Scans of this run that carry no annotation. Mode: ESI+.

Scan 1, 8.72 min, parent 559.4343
• 119.0877 90
• 171.8951 126
• 211.8874 94
• 217.0773 88
• 218.9208 113
• 224.9966 88
• 226.9549 80
• 233.1196 113
• 249.1530 96
• 261.1432 316
• 262.1492 98
• 273.1296 107
• 275.1616 999
• 275.2096 178
• 275.7542 121
• 276.1669 224
• 333.2105 90
• 351.3053 84
• 406.7776 86
• 411.3584 126
• 412.3715 84
• 412.4159 107
• 487.3166 94
• 489.2632 86
• 491.3371 90
• 557.4087 214
• 557.8886 111
• 559.4277 549

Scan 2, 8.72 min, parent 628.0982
• 123.0060 159
• 135.0766 153
• 136.1140 150
• 149.0565 153
• 169.0909 150
• 185.1321 150
• 211.0835 165
• 226.9555 187
• 263.0552 141
• 276.1143 168
• 303.1572 153
• 317.1736 541
• 323.0993 156
• 330.2407 150
• 341.1749 144
• 343.1865 141
• 346.2055 331
• 395.3722 168
• 421.1237 162
• 601.8143 162
• 623.6987 187
• 624.4531 165
• 624.6350 232
• 624.8016 159
• 624.9309 144
• 625.4583 259
• 628.0974 999

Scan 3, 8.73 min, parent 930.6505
• 127.1087 278
• 226.9461 417
• 230.9900 338
• 250.1144 253
• 265.9601 467
• 299.1748 268
• 324.2549 273
• 364.1830 248
• 416.1761 248
• 465.3575 263
• 473.3619 253
• 505.9996 263
• 513.9435 253
• 601.4506 581
• 603.3846 288
• 603.4839 263
• 644.4349 298
• 748.5220 253
• 753.8960 273
• 764.5546 283
• 765.5542 253
• 796.4232 253
• 843.6105 253
• 926.6685 268
• 927.1547 392
• 927.6526 999
• 928.1320 258
• 928.6974 571

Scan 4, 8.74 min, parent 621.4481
• 133.1007 29
• 155.1058 29
• 186.8973 26
• 189.9819 27
• 201.1657 31
• 203.0598 25
• 211.0943 66
• 212.0955 25
• 217.1235 30
• 231.1407 37
• 249.1431 31
• 267.1245 27
• 291.1595 47
• 307.1862 26
• 308.2029 30
• 317.1688 42
• 361.2321 26
• 363.2155 36
• 369.1972 34
• 405.8629 27
• 433.3436 89
• 434.3427 41
• 437.8495 26
• 529.2105 28
• 533.0005 29
• 619.4018 27
• 619.4496 232
• 621.4485 999

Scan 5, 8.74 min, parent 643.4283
• 61.8885 61
• 135.1203 72
• 142.0822 70
• 163.1523 61
• 233.0759 999
• 233.1081 120
• 234.0829 150
• 303.1531 67
• 334.1653 67
• 345.2113 90
• 359.2224 93
• 361.1982 108
• 361.2480 75
• 362.2140 70
• 363.2651 60
• 365.1316 84
• 385.2331 188
• 387.2141 67
• 387.2524 67
• 389.2233 97
• 536.7026 67
• 564.4490 72
• 576.4508 68
• 579.4674 61
• 640.2842 70
• 641.1147 68
• 641.4637 122
• 643.4279 845

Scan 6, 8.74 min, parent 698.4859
• 128.0541 24
• 226.9528 84
• 243.9568 24
• 251.1717 24
• 283.9033 24
• 288.8297 24
• 317.1718 31
• 348.9827 27
• 362.9252 23
• 414.2911 23
• 415.2079 28
• 415.2468 25
• 417.2265 101
• 430.7549 24
• 430.9081 60
• 479.3591 24
• 564.7137 27
• 630.4548 24
• 639.5045 27
• 643.4216 27
• 644.4673 24
• 664.9363 23
• 684.6321 33
• 695.4839 34
• 695.9118 42
• 696.4839 30
• 696.6779 31
• 698.4856 999

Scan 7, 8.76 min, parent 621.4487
• 56.9596 53
• 81.8886 58
• 149.1312 54
• 161.0206 54
• 172.1529 53
• 196.1069 57
• 199.0811 52
• 205.0851 52
• 206.8402 54
• 211.0223 70
• 211.0959 86
• 211.1465 48
• 213.0521 54
• 231.1920 53
• 255.1804 61
• 283.1598 63
• 308.1592 61
• 334.3796 48
• 353.2041 52
• 361.2357 51
• 363.2251 61
• 411.3495 71
• 433.3459 200
• 545.4445 50
• 574.6281 57
• 618.4600 60
• 619.4490 485
• 621.4484 999

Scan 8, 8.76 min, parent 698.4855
• 158.9653 15
• 187.0984 17
• 226.9504 105
• 280.7790 26
• 281.0490 15
• 353.1879 16
• 361.2394 14
• 362.9223 19
• 363.2075 14
• 401.2369 15
• 417.2187 20
• 418.2515 15
• 429.2743 15
• 430.9089 31
• 449.3415 16
• 515.9142 17
• 587.4357 15
• 631.4401 17
• 633.4689 15
• 665.4694 15
• 685.4177 15
• 695.4905 17
• 695.5458 23
• 696.4395 15
• 696.4872 19
• 696.5447 21
• 696.7748 15
• 698.4853 999

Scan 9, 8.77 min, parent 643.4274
• 129.9888 142
• 164.9304 137
• 195.1002 126
• 204.0385 155
• 233.0731 546
• 234.0841 335
• 236.9847 129
• 265.9685 142
• 300.8894 123
• 320.8648 139
• 331.1819 185
• 333.1616 214
• 334.1656 233
• 359.2353 139
• 361.2091 257
• 363.2086 139
• 371.2357 129
• 384.2255 129
• 385.2349 244
• 389.2285 313
• 440.9464 137
• 464.2717 147
• 531.3716 131
• 535.3175 182
• 640.9381 129
• 641.4653 305
• 641.4789 126
• 643.4343 999

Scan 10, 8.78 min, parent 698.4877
• 158.9614 10
• 203.1224 8
• 226.9519 40
• 311.2976 10
• 337.1057 10
• 362.9288 12
• 377.3000 8
• 399.2171 10
• 415.2069 9
• 417.2244 16
• 422.2464 8
• 430.9193 15
• 455.2758 8
• 459.2943 8
• 599.7327 8
• 661.4471 9
• 692.4600 9
• 693.4546 8
• 694.5142 9
• 695.2100 8
• 695.4276 14
• 695.9756 9
• 696.6387 11
• 698.4880 999

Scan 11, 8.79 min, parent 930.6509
• 129.9900 115
• 149.0589 117
• 170.0956 111
• 226.7362 123
• 265.9575 155
• 323.1635 113
• 430.9090 117
• 453.3388 102
• 475.2108 100
• 555.5747 111
• 556.8456 102
• 558.4845 108
• 645.3115 102
• 645.4968 102
• 663.0464 106
• 674.8654 111
• 795.4634 123
• 834.5065 128
• 843.5788 187
• 846.6425 102
• 911.5942 102
• 926.6621 162
• 927.6305 283
• 927.7042 417
• 927.7814 125
• 928.6582 242
• 928.7113 264
• 930.6495 999

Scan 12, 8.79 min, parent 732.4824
• 158.9649 79
• 181.0422 80
• 203.0572 92
• 226.9542 185
• 239.0867 114
• 256.9087 85
• 262.1367 82
• 301.2071 114
• 308.1179 87
• 430.9130 110
• 458.2167 104
• 488.2918 85
• 581.3892 102
• 587.8224 79
• 662.8621 95
• 698.4830 999
• 698.7554 82
• 698.9857 767
• 699.4925 229
• 699.9892 291
• 707.7924 80
• 713.0077 115
• 713.7354 115
• 713.7725 89
• 728.9945 100
• 729.3841 94
• 729.5260 309
• 730.5328 254

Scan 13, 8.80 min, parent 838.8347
• 158.9689 288
• 226.9505 934
• 226.9967 270
• 227.9607 237
• 265.9642 325
• 294.9403 418
• 311.2042 237
• 335.1770 232
• 361.7127 228
• 362.9309 381
• 365.7475 232
• 401.9350 246
• 430.9110 999
• 498.8983 469
• 509.2789 242
• 551.3503 232
• 566.8870 637
• 585.3373 274
• 634.8785 581
• 702.8479 400
• 795.5756 237
• 804.5877 232
• 835.5263 311
• 835.5508 297
• 835.6045 543
• 836.1329 246
• 836.5542 274
• 836.6489 339

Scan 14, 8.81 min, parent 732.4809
• 190.0465 54
• 226.9537 90
• 401.9215 54
• 430.9087 73
• 532.8412 54
• 583.4633 51
• 611.3995 53
• 632.3303 50
• 658.1306 64
• 671.4457 52
• 686.1490 63
• 686.4741 50
• 690.4426 51
• 696.4917 69
• 697.4883 68
• 698.4883 999
• 698.9871 935
• 699.4963 285
• 699.9922 69
• 705.4886 54
• 706.1549 94
• 706.5049 58
• 706.9683 51
• 717.2310 50
• 729.5388 204
• 729.8061 56
• 730.5248 209
• 732.4812 96

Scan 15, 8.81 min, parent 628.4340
• 56.9673 83
• 80.1028 73
• 149.8345 84
• 243.1396 72
• 271.9242 95
• 273.0895 73
• 291.2079 75
• 303.2301 102
• 317.1749 92
• 318.1715 105
• 343.1776 80
• 343.2310 72
• 345.2078 363
• 347.2162 169
• 403.2562 80
• 420.8955 84
• 444.3545 72
• 497.3594 76
• 563.3928 92
• 598.8865 86
• 625.4359 118
• 625.5345 116
• 625.9246 75
• 626.1002 111
• 626.4280 89
• 626.4915 110
• 626.9031 76
• 628.4345 999

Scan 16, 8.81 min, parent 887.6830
• 120.9898 107
• 158.9654 120
• 211.1386 103
• 226.9530 304
• 265.9586 137
• 307.1638 101
• 309.9956 103
• 362.9192 120
• 376.1850 101
• 438.6583 108
• 467.2688 97
• 545.3302 110
• 545.4159 124
• 577.3742 97
• 592.7899 99
• 603.3563 110
• 628.3662 103
• 629.3983 126
• 631.4125 122
• 834.5422 99
• 844.6198 99
• 883.6503 103
• 883.6971 135
• 884.1243 127
• 884.6910 177
• 884.8428 97
• 885.6219 185
• 887.6866 999

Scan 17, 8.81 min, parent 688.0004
• 115.1091 134
• 173.1613 230
• 214.1524 165
• 226.9513 219
• 231.1989 116
• 243.1785 129
• 371.2531 120
• 401.2290 426
• 401.9453 116
• 402.2286 143
• 403.2394 326
• 427.3223 118
• 429.2869 381
• 601.4373 194
• 617.4669 158
• 627.4593 129
• 628.9127 136
• 651.4494 136
• 664.8253 132
• 683.9765 178
• 684.4716 167
• 684.5109 149
• 685.4306 386
• 685.5020 624
• 686.1355 539
• 686.3588 156
• 686.4831 999
• 688.0072 161

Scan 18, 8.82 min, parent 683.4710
• 97.0959 114
• 104.1015 118
• 111.0911 140
• 167.1110 116
• 185.1322 107
• 200.9519 114
• 214.1508 134
• 226.9462 140
• 233.1208 138
• 241.9212 129
• 261.1303 114
• 271.9242 118
• 337.1171 105
• 399.2123 171
• 401.2309 519
• 421.2383 120
• 544.4019 156
• 613.4812 149
• 617.4236 184
• 619.4730 107
• 671.9508 114
• 680.4510 107
• 680.5396 164
• 680.7510 112
• 680.9759 191
• 681.4843 381
• 681.5571 318
• 683.4708 999

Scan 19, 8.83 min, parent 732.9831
• 67.9794 43
• 226.9535 109
• 243.8269 46
• 265.9588 55
• 289.2935 45
• 305.2208 42
• 324.1940 46
• 357.9709 42
• 362.9332 59
• 365.1463 64
• 430.9194 100
• 473.3403 66
• 544.8794 43
• 584.4094 43
• 638.7466 42
• 694.9934 45
• 696.5165 55
• 698.4883 999
• 698.9860 627
• 699.4901 233
• 699.9942 140
• 706.7774 42
• 713.4861 57
• 729.5308 126
• 729.8055 43
• 730.1942 46
• 730.5327 131
• 731.1785 46

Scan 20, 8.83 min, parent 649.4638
• 107.9715 131
• 142.9323 131
• 164.9266 173
• 178.0580 141
• 187.1098 131
• 211.0912 196
• 277.1727 154
• 335.1764 403
• 335.2090 128
• 337.0915 157
• 393.2206 225
• 397.2962 131
• 423.2123 139
• 437.3221 125
• 505.3424 146
• 537.3383 136
• 544.3967 128
• 551.8363 125
• 628.1020 413
• 628.1563 146
• 628.4255 144
• 628.5501 125
• 628.7767 222
• 629.1086 133
• 645.4695 146
• 646.4706 345
• 647.4589 468
• 649.4608 999

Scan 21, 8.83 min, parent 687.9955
• 115.1130 306
• 117.0910 190
• 135.0004 190
• 173.1499 622
• 214.1571 327
• 226.9591 278
• 231.0867 218
• 243.1752 331
• 265.9641 373
• 311.2185 197
• 387.2767 239
• 401.2289 274
• 402.2361 253
• 403.2527 218
• 404.2540 225
• 405.2208 359
• 429.2656 295
• 485.3673 253
• 525.6539 190
• 619.4410 383
• 633.7657 211
• 667.1033 232
• 667.4832 200
• 684.4709 302
• 685.4384 999
• 685.4989 894
• 686.1402 362
• 686.4834 795

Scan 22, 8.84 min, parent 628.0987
• 149.0298 42
• 182.0926 44
• 226.9481 91
• 302.1851 43
• 302.2404 47
• 315.1682 49
• 317.1687 48
• 326.1842 51
• 345.2064 73
• 346.2023 42
• 347.2229 46
• 362.9279 47
• 375.2869 58
• 395.2931 44
• 401.1502 43
• 486.9172 48
• 496.8269 49
• 521.4315 46
• 560.4933 47
• 563.4248 49
• 563.4774 48
• 570.3854 56
• 593.5062 47
• 623.7682 57
• 624.4438 45
• 625.4687 90
• 626.4514 53
• 628.1005 999

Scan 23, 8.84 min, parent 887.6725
• 122.1561 133
• 129.9908 213
• 182.0524 146
• 191.1093 138
• 226.9511 207
• 230.7513 174
• 233.1137 146
• 269.1536 136
• 346.2398 136
• 367.2214 133
• 415.2517 164
• 449.2204 131
• 451.2795 138
• 461.8380 125
• 501.2692 192
• 513.3261 131
• 601.3567 218
• 603.3514 149
• 631.4141 323
• 632.4117 256
• 632.4548 128
• 648.9440 133
• 788.4743 136
• 789.2115 133
• 870.5969 149
• 885.6353 397
• 885.7063 143
• 887.6699 999

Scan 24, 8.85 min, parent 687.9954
• 154.0627 174
• 173.1512 421
• 173.1829 315
• 195.0757 174
• 226.9532 230
• 265.9643 318
• 289.2386 250
• 349.1618 215
• 365.1362 248
• 371.2399 280
• 377.2307 280
• 401.2317 471
• 402.2358 360
• 403.2762 186
• 427.3041 180
• 429.2646 230
• 430.9236 324
• 485.3503 215
• 667.4578 256
• 684.4972 192
• 684.8157 253
• 684.9479 292
• 685.4412 914
• 685.5030 999
• 686.0081 374
• 686.1407 801
• 686.3517 206
• 686.4835 976

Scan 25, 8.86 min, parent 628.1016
• 96.1225 89
• 149.1003 91
• 211.1009 179
• 217.0917 92
• 226.9554 91
• 231.1019 85
• 269.2189 96
• 306.1665 89
• 315.1644 94
• 315.1902 94
• 317.1661 161
• 318.1686 115
• 319.1822 102
• 322.3635 83
• 345.1924 348
• 359.2288 89
• 373.2339 137
• 380.8972 87
• 559.3848 113
• 573.3766 85
• 574.3866 89
• 583.5013 87
• 606.7664 91
• 607.4082 92
• 625.4676 85
• 625.8666 104
• 625.9299 91
• 628.0969 999

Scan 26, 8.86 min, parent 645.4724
• 103.9413 107
• 142.9442 99
• 169.0832 93
• 175.0774 122
• 211.1211 99
• 245.2854 105
• 249.1530 101
• 278.8571 119
• 301.1731 101
• 326.2274 117
• 333.1723 424
• 334.1747 126
• 335.1853 241
• 336.1881 93
• 354.3458 95
• 359.2302 113
• 360.2231 101
• 366.1476 101
• 373.2457 117
• 387.3081 109
• 389.2311 309
• 568.4874 93
• 575.4355 97
• 587.4710 105
• 642.5468 103
• 643.4494 105
• 643.5175 97
• 645.4692 999

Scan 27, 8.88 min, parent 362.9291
• 79.9836 252
• 90.9836 247
• 109.0984 247
• 115.9554 172
• 136.0281 288
• 148.1184 161
• 149.0929 197
• 158.9648 999
• 191.0609 227
• 208.1095 197
• 220.0934 308
• 224.8359 182
• 226.8830 141
• 226.9518 600
• 227.0687 172
• 227.9746 187
• 231.0444 192
• 235.1307 182
• 243.0951 600
• 247.1543 177
• 249.1906 262
• 254.1084 187
• 278.0904 166
• 315.1492 207
• 315.8168 141
• 361.2349 278
• 361.2454 399
• 361.2949 237

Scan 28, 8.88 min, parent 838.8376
• 95.8594 182
• 129.9900 173
• 226.9529 640
• 254.0609 179
• 265.9610 264
• 353.1002 164
• 362.9273 680
• 366.2007 149
• 401.9363 228
• 430.3470 206
• 430.9107 999
• 431.9119 210
• 498.9097 237
• 556.8928 152
• 566.8848 200
• 577.3497 152
• 587.3477 179
• 634.8726 176
• 701.4267 210
• 702.8842 228
• 773.5472 194
• 834.6069 200
• 835.5828 255
• 835.6328 185
• 835.8975 149
• 836.3863 261
• 836.6061 167
• 836.6733 182

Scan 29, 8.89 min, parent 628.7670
• 120.9918 103
• 123.1361 95
• 153.0892 90
• 159.9704 95
• 188.0030 92
• 211.0975 95
• 212.0996 108
• 226.9533 103
• 255.0603 97
• 261.1172 95
• 287.0620 92
• 319.1950 150
• 321.1613 125
• 321.9886 84
• 345.2007 137
• 365.1483 82
• 371.1912 94
• 373.2322 128
• 461.8935 92
• 570.7177 95
• 599.2899 81
• 603.8746 86
• 625.4720 167
• 626.4761 165
• 628.7649 999

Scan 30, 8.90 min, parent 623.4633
• 98.1153 76
• 109.0235 82
• 117.0719 73
• 123.1182 81
• 145.1003 74
• 147.1180 111
• 159.1141 122
• 163.1092 67
• 178.1160 72
• 197.1220 74
• 202.9125 76
• 211.0953 999
• 213.1645 89
• 226.9503 100
• 241.0337 70
• 241.1880 73
• 262.1170 69
• 271.2451 67
• 284.8893 84
• 305.1716 82
• 340.3572 101
• 340.4139 74
• 341.2032 72
• 395.3654 127
• 396.3622 103
• 425.3571 70
• 621.4645 84
• 623.4658 717

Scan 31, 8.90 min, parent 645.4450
• 62.0044 176
• 124.0688 169
• 148.9252 165
• 151.9667 165
• 209.1202 211
• 215.0860 183
• 215.1762 193
• 221.1534 179
• 233.0760 999
• 234.0806 197
• 234.1100 186
• 249.0677 172
• 265.9622 204
• 267.1570 165
• 303.2847 215
• 304.9875 179
• 331.2020 179
• 333.1652 246
• 334.1569 165
• 345.2260 172
• 361.2307 408
• 363.2069 172
• 383.4309 165
• 387.2328 201
• 505.3637 169
• 567.2873 179
• 628.4243 186
• 643.4572 327

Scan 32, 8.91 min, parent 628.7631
• 135.1157 83
• 211.0888 144
• 212.0918 129
• 226.9446 135
• 266.3093 83
• 267.1472 91
• 273.1052 99
• 279.1289 93
• 287.1189 83
• 317.1743 136
• 319.1845 283
• 343.1902 144
• 343.2231 83
• 346.2318 95
• 349.2131 90
• 357.2295 93
• 373.2365 136
• 374.2382 83
• 427.3033 90
• 482.9533 97
• 487.8251 104
• 561.4059 91
• 609.5014 84
• 625.4693 325
• 625.6358 99
• 626.4120 104
• 626.4714 120
• 628.7693 999

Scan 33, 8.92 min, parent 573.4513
• 147.1182 156
• 169.9764 160
• 185.8932 182
• 219.1386 152
• 225.0268 152
• 261.0980 148
• 261.1459 999
• 261.1944 182
• 262.1451 520
• 289.1616 179
• 289.1874 194
• 313.1404 163
• 319.2051 167
• 357.3279 175
• 369.2706 190
• 393.3504 152
• 504.4040 156
• 525.7269 209
• 570.0551 388
• 570.3047 167
• 570.4113 247
• 570.7067 243
• 570.7350 384
• 571.0363 186
• 571.0866 239
• 571.3956 201
• 571.4705 152
• 573.4467 597

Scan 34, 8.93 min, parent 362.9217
• 64.0552 280
• 76.0442 323
• 96.9000 208
• 144.0638 216
• 158.9631 503
• 216.7871 216
• 226.9547 295
• 227.9626 201
• 228.9906 266
• 230.9084 165
• 243.0974 999
• 254.1053 251
• 263.1133 323
• 292.1389 172
• 297.0941 309
• 311.3202 216
• 317.2143 251
• 322.1493 259
• 330.2046 259
• 345.1713 237
• 353.3582 208
• 359.6849 194
• 360.2339 244
• 361.1938 259
• 361.2269 266
• 361.2668 158

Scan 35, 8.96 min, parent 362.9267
• 105.0265 347
• 114.1465 371
• 137.0457 314
• 153.0939 314
• 158.9679 413
• 162.0012 454
• 164.0782 355
• 203.8596 264
• 226.9525 999
• 227.9172 231
• 241.9731 305
• 243.1049 578
• 249.1368 339
• 254.1302 380
• 277.0629 264
• 280.6892 421
• 285.9744 231
• 295.1533 347
• 303.1982 363
• 305.2167 297
• 320.1494 223
• 338.2563 363
• 358.4106 355
• 360.2307 421
• 361.1793 339
• 361.2405 371
• 361.2728 289
• 361.3681 264

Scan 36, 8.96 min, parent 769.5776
• 107.9754 149
• 157.8070 157
• 158.9665 221
• 205.8548 215
• 226.9521 999
• 265.9648 312
• 362.9254 345
• 362.9666 155
• 417.2713 146
• 430.9142 420
• 483.9414 157
• 498.9040 149
• 566.8902 257
• 566.9368 146
• 580.8900 168
• 701.4951 207
• 715.5418 144
• 721.4958 146
• 744.8526 185
• 750.0324 155
• 765.5793 201
• 766.2963 160
• 766.5314 179
• 766.5972 177
• 767.5308 428
• 767.5695 425
• 767.6025 246
• 769.5837 819

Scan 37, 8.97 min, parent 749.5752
• 158.9634 269
• 161.8869 173
• 204.1005 173
• 205.0877 166
• 226.9501 285
• 253.0939 169
• 268.1192 163
• 350.2720 176
• 387.2319 202
• 401.2161 173
• 446.2812 179
• 470.2930 176
• 495.3365 236
• 527.2850 169
• 633.4339 169
• 664.4628 169
• 685.4984 189
• 709.3840 478
• 711.3846 305
• 712.4033 169
• 725.1586 176
• 745.5071 232
• 745.8443 209
• 746.5184 183
• 747.5234 634
• 747.5835 219
• 748.0332 236
• 749.5659 999

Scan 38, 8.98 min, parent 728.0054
• 79.1053 141
• 226.9543 187
• 233.0822 154
• 243.9344 119
• 262.2485 396
• 280.2621 176
• 287.1518 139
• 430.9188 169
• 461.3275 119
• 546.5185 258
• 547.5147 119
• 586.4323 119
• 593.4576 150
• 657.4561 125
• 661.4378 200
• 685.4282 253
• 686.4310 286
• 698.9827 214
• 708.5806 191
• 709.7589 128
• 724.5824 158
• 725.1677 312
• 725.5094 207
• 725.5214 174
• 725.5823 152
• 725.8341 220
• 726.4991 612
• 728.0040 999

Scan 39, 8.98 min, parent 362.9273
• 46.8986 526
• 62.0762 282
• 98.1288 275
• 102.8569 320
• 105.0384 351
• 106.0517 397
• 108.0557 343
• 113.0695 359
• 122.8753 366
• 135.0413 420
• 152.0545 297
• 158.9648 892
• 172.1447 366
• 174.2146 275
• 199.1929 267
• 226.9491 999
• 241.0145 343
• 243.1062 313
• 243.1140 282
• 244.0991 313
• 252.1110 389
• 289.2177 450
• 294.1012 359
• 299.1287 313
• 319.1993 404
• 347.1787 275
• 361.1895 290
• 361.2337 374

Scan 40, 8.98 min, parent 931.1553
• 110.0325 75
• 151.0386 91
• 199.1480 84
• 226.9533 190
• 273.1373 77
• 275.2183 69
• 307.7607 77
• 362.9267 127
• 406.2115 68
• 420.8988 91
• 469.9162 88
• 477.2572 81
• 489.3358 77
• 631.4306 97
• 780.4282 81
• 848.3990 75
• 879.9352 77
• 888.9301 85
• 891.5704 81
• 893.1208 72
• 902.1947 69
• 920.1663 74
• 927.6304 90
• 927.7152 180
• 928.1409 85
• 928.6330 99
• 928.7318 84
• 931.1509 999

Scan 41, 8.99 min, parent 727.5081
• 112.0759 37
• 216.9190 34
• 217.0851 46
• 226.9517 72
• 252.8855 40
• 262.2587 49
• 304.9649 38
• 355.0711 34
• 593.4946 37
• 637.1222 38
• 657.4300 35
• 661.5035 67
• 685.4302 129
• 686.4322 66
• 694.6891 38
• 705.4849 40
• 706.1501 61
• 706.5073 37
• 706.8333 39
• 709.5724 34
• 724.4972 56
• 724.5702 60
• 724.8322 129
• 725.1689 164
• 725.5024 119
• 725.5581 60
• 725.6846 48
• 727.5073 999

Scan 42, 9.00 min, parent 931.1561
• 129.9828 99
• 158.9580 139
• 207.0975 110
• 226.9527 252
• 227.1212 106
• 265.9588 166
• 294.9548 95
• 295.1597 100
• 333.1877 119
• 333.9795 100
• 351.2221 117
• 361.1711 100
• 401.9380 119
• 430.9099 157
• 518.9761 95
• 564.9728 108
• 574.4418 99
• 593.9404 93
• 795.6128 108
• 882.5929 95
• 902.6260 89
• 920.5838 95
• 927.6055 104
• 927.6889 517
• 928.6519 208
• 928.7011 168
• 928.7195 181
• 931.1526 999

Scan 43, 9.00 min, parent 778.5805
• 120.9849 159
• 158.9605 139
• 201.8316 147
• 211.0922 144
• 226.9549 332
• 236.9907 173
• 265.9607 277
• 283.1127 173
• 291.1965 147
• 294.8660 185
• 343.9963 167
• 365.2384 185
• 367.2087 231
• 445.7905 139
• 492.2834 144
• 496.8342 144
• 499.3461 150
• 509.3000 159
• 581.4165 144
• 635.4268 144
• 660.4529 141
• 774.5646 153
• 774.6238 141
• 775.5585 176
• 775.6425 274
• 776.5222 225
• 777.0245 344
• 778.5821 999

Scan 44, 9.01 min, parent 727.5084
• 226.9455 44
• 445.2524 37
• 473.2766 23
• 473.3430 22
• 629.4580 27
• 643.8884 21
• 682.2111 25
• 685.4443 57
• 686.4365 52
• 700.8110 24
• 705.8079 37
• 706.1613 40
• 707.8459 22
• 723.5651 24
• 723.5814 29
• 723.9855 22
• 724.0410 22
• 724.1536 21
• 724.2883 21
• 724.5605 40
• 724.8231 98
• 725.1730 67
• 725.4233 30
• 725.5079 115
• 725.5665 26
• 725.9992 31
• 727.5094 999

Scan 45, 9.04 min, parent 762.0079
• 221.1159 104
• 226.9520 315
• 277.1800 97
• 295.9477 95
• 306.3725 97
• 353.0638 121
• 421.8976 95
• 556.8567 123
• 570.0543 129
• 633.4838 97
• 701.5076 131
• 727.0378 112
• 727.3113 112
• 727.5052 834
• 728.0152 999
• 728.1053 135
• 728.5041 713
• 729.0154 372
• 729.5062 165
• 739.1846 127
• 743.5251 106
• 745.8495 99
• 749.2368 99
• 758.5525 256
• 759.5483 362
• 759.5895 489
• 760.0556 210
• 762.0150 140

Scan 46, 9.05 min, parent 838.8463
• 129.9904 125
• 135.0816 90
• 158.9657 296
• 214.9586 106
• 226.9521 999
• 228.9581 106
• 232.0496 102
• 272.1509 90
• 287.2010 104
• 291.1506 102
• 296.9851 112
• 354.1822 112
• 358.3255 96
• 362.9293 229
• 408.7784 92
• 409.2339 98
• 414.7827 123
• 430.9143 131
• 553.3498 100
• 745.1600 98
• 757.5112 92
• 769.6054 96
• 810.0695 110
• 810.5734 98
• 835.0261 96
• 835.0704 108
• 835.6042 125
• 836.5803 245

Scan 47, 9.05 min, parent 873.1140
• 136.8857 102
• 193.1976 98
• 223.0180 85
• 226.9542 226
• 265.9627 207
• 266.1417 98
• 294.9450 119
• 362.9234 197
• 429.0868 88
• 430.9165 159
• 537.9187 122
• 559.5097 133
• 564.2200 88
• 566.8745 85
• 679.4988 90
• 770.8669 131
• 789.3307 93
• 811.0660 86
• 849.9000 97
• 868.5759 105
• 869.6146 179
• 869.6653 316
• 870.6337 147
• 870.6415 133
• 870.6851 150
• 871.2504 97
• 871.5876 260
• 873.1165 999

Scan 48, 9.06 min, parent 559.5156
• 90.9797 87
• 148.9277 93
• 151.1124 121
• 181.9529 82
• 216.9156 74
• 217.0943 93
• 232.9068 78
• 233.1143 106
• 234.1162 95
• 252.8797 84
• 265.9591 69
• 273.0894 74
• 277.1724 156
• 291.1932 106
• 305.1787 115
• 318.2099 76
• 321.1717 91
• 352.9168 97
• 436.1663 95
• 493.3133 76
• 500.9971 71
• 515.4136 74
• 521.3265 87
• 524.0861 87
• 528.1319 78
• 557.4133 71
• 557.9016 106
• 559.5180 999

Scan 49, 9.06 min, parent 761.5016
• 80.9056 92
• 158.9633 107
• 199.1008 77
• 226.9541 92
• 249.1024 88
• 265.9609 128
• 282.9628 87
• 306.1452 76
• 347.1910 84
• 362.9227 120
• 389.1883 84
• 421.2314 77
• 706.1793 95
• 726.1187 104
• 726.6171 77
• 727.0139 85
• 727.5065 999
• 728.0081 717
• 728.5019 412
• 729.0201 129
• 735.2675 79
• 740.5126 95
• 757.5558 226
• 758.5479 177
• 758.5934 163
• 759.0494 126
• 759.4238 128
• 759.5682 257

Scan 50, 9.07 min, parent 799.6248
• 158.9667 388
• 167.0772 142
• 212.1014 186
• 226.9497 363
• 255.1172 139
• 302.9664 128
• 319.1542 156
• 339.2155 128
• 422.2543 139
• 471.3042 139
• 499.2494 139
• 513.3135 139
• 517.2947 216
• 545.3407 268
• 545.3539 180
• 550.0760 145
• 713.0179 142
• 719.8255 136
• 727.5057 169
• 727.5930 139
• 728.0130 169
• 764.0300 150
• 780.5587 150
• 781.7481 156
• 795.5277 142
• 797.5297 136
• 797.6212 401
• 799.6221 999

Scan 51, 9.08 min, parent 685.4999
• 167.1077 39
• 168.9817 54
• 175.0741 40
• 226.9493 52
• 361.2219 61
• 362.1164 41
• 399.2111 79
• 400.2172 44
• 401.2297 999
• 402.2333 278
• 403.2405 89
• 404.2617 44
• 405.2281 42
• 413.2266 43
• 430.9027 41
• 431.2709 55
• 447.2821 69
• 544.8821 40
• 587.3675 39
• 628.0893 43
• 628.7623 50
• 666.7773 42
• 670.8348 43
• 674.9099 40
• 680.4022 49
• 681.4698 84
• 683.4887 78
• 685.4971 282

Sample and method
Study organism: Homo sapiens
Mass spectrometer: maXis
Study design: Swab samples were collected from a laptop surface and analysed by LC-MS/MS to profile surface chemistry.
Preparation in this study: Swabs of laptop surface extracted and analysed by LC-MS/MS on a Bruker maXis instrument.
Setting: laptop surface
Material: laptop surface swab
Title: laptop v3
Repository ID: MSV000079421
